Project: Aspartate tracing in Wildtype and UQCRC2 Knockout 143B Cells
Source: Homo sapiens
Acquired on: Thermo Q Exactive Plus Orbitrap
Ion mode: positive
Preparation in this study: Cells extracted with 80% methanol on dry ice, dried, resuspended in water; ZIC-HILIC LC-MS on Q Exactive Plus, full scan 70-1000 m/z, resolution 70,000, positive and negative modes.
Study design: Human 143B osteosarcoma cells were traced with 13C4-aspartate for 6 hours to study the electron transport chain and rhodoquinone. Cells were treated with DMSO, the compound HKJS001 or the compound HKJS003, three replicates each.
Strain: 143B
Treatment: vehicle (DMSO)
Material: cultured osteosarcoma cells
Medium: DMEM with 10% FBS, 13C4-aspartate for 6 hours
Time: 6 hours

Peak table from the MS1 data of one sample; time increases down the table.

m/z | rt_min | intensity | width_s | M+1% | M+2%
242.175 | 6.42 | 3.9e4 | 17 | - | -
458.383 | 6.42 | 3.8e4 | 22 | - | -
214.253 | 6.42 | 3.4e4 | 20 | - | -
118.081 | 6.45 | 9.5e4 | 14 | - | -
126.055 | 6.45 | 7.3e4 | 67 | - | -
125.096 | 6.45 | 4.2e4 | 9 | - | -
181.059 | 6.45 | 4.2e4 | 80 | - | -
166.107 | 6.45 | 3.3e4 | 9 | - | -
199.096 | 6.45 | 2.8e4 | 26 | - | -
118.082 | 6.47 | 1.4e5 | 9 | - | -
112.100 | 6.47 | 1.3e5 | 15 | - | -
373.137 | 6.47 | 6.8e4 | 20 | - | -
90.018 | 6.47 | 3.7e4 | 15 | - | -
137.060 | 6.47 | 3.3e4 | 23 | - | -
241.216 | 6.47 | 2.9e4 | 9 | - | -
244.079 | 6.50 | 2.1e5 | 20 | - | -
288.203 | 6.50 | 9.1e4 | 23 | - | -
244.094 | 6.50 | 7.9e4 | 14 | - | -
260.053 | 6.50 | 5.4e4 | 16 | - | -
217.107 | 6.50 | 4.0e4 | 9 | - | -
226.107 | 6.50 | 3.6e4 | 17 | - | -
732.551 | 6.50 | 3.3e4 | 14 | - | -
121.028 | 6.50 | 3.3e4 | 17 | - | -
295.226 | 6.50 | 3.1e4 | 19 | - | -
130.086 | 6.52 | 3.5e5 | 23 | 9 | -
160.108 | 6.52 | 1.3e5 | 15 | - | -
293.080 | 6.52 | 8.9e4 | 13 | - | -
315.062 | 6.52 | 5.0e4 | 13 | - | -
308.279 | 6.52 | 4.8e4 | 102 | - | -
185.082 | 6.52 | 4.5e4 | 12 | - | -
82.066 | 6.52 | 4.1e4 | 22 | - | -
160.028 | 6.52 | 4.0e4 | 28 | - | -
273.139 | 6.52 | 3.8e4 | 25 | - | -
135.117 | 6.52 | 3.8e4 | 20 | - | -
215.128 | 6.52 | 3.7e4 | 25 | - | -
144.985 | 6.52 | 3.1e4 | 9 | - | -
111.081 | 6.52 | 2.9e4 | 20 | - | -
224.128 | 6.55 | 3.7e5 | 30 | - | -
119.086 | 6.55 | 3.6e5 | 16 | - | -
212.105 | 6.55 | 2.2e5 | 107 | - | -
162.050 | 6.55 | 2.1e5 | 17 | - | -
194.048 | 6.55 | 2.0e5 | 26 | - | -
298.161 | 6.55 | 1.7e5 | 16 | - | -
84.081 | 6.55 | 1.6e5 | 36 | - | -
356.217 | 6.55 | 8.1e4 | 16 | - | -
174.112 | 6.55 | 5.7e4 | 118 | - | -
490.203 | 6.55 | 4.4e4 | 12 | - | -
355.111 | 6.55 | 4.1e4 | 13 | - | -
418.177 | 6.55 | 4.1e4 | 12 | - | -
214.180 | 6.55 | 3.8e4 | 23 | - | -
174.149 | 6.55 | 3.4e4 | 9 | - | -
291.084 | 6.57 | 2.1e5 | 14 | - | -
374.213 | 6.57 | 1.8e5 | 14 | 40 | -
488.394 | 6.57 | 1.6e5 | 19 | 44 | -
313.066 | 6.57 | 1.5e5 | 16 | - | -
351.143 | 6.57 | 1.4e5 | 19 | 29 | -
257.134 | 6.57 | 8.5e4 | 17 | - | -
320.143 | 6.57 | 7.4e4 | 16 | - | -
145.985 | 6.57 | 6.2e4 | 128 | - | -
500.296 | 6.57 | 6.0e4 | 13 | - | -
146.027 | 6.57 | 5.5e4 | 20 | - | -
685.202 | 6.57 | 5.1e4 | 46 | - | -
524.154 | 6.57 | 4.9e4 | 12 | - | -
158.027 | 6.57 | 4.5e4 | 19 | - | -
166.072 | 6.57 | 4.4e4 | 12 | - | -
502.172 | 6.57 | 4.3e4 | 9 | - | -
335.279 | 6.57 | 4.2e4 | 13 | - | -
214.159 | 6.57 | 3.3e4 | 32 | - | -
222.108 | 6.59 | 2.5e5 | 23 | - | -
760.584 | 6.59 | 1.1e5 | 14 | 47 | -
204.086 | 6.59 | 9.1e4 | 30 | - | -
73.078 | 6.59 | 6.6e4 | 17 | - | -
270.145 | 6.59 | 6.0e4 | 10 | - | -
257.074 | 6.59 | 5.8e4 | 14 | - | -
114.104 | 6.59 | 5.4e4 | 28 | - | -
196.064 | 6.59 | 5.0e4 | 13 | - | -
267.144 | 6.59 | 4.3e4 | 13 | - | -
156.077 | 6.59 | 4.1e4 | 19 | - | -
172.156 | 6.59 | 4.0e4 | 38 | - | -
118.082 | 6.62 | 1.7e5 | 14 | - | -
217.118 | 6.62 | 1.3e5 | 25 | - | -
212.081 | 6.62 | 9.2e4 | 28 | - | -
279.116 | 6.62 | 7.5e4 | 16 | - | -
396.195 | 6.62 | 6.9e4 | 14 | - | -
150.128 | 6.62 | 5.7e4 | 158 | - | -
225.131 | 6.62 | 5.6e4 | 32 | - | -
212.113 | 6.62 | 4.1e4 | 9 | - | -
312.362 | 6.62 | 3.5e4 | 13 | - | -
310.176 | 6.62 | 3.5e4 | 14 | - | -
186.076 | 6.64 | 5.8e4 | 36 | - | -
256.059 | 6.64 | 5.8e4 | 20 | - | -
257.124 | 6.64 | 5.1e4 | 19 | - | -
227.127 | 6.64 | 4.3e4 | 39 | - | -
804.486 | 6.64 | 3.6e4 | 9 | - | -
99.056 | 6.67 | 4.4e4 | 28 | - | -
223.111 | 6.67 | 4.4e4 | 9 | - | -
163.123 | 6.67 | 3.9e4 | 6 | - | -
242.175 | 6.67 | 3.9e4 | 13 | - | -
151.112 | 6.67 | 3.7e4 | 25 | - | -
89.025 | 6.67 | 3.5e4 | 19 | - | -
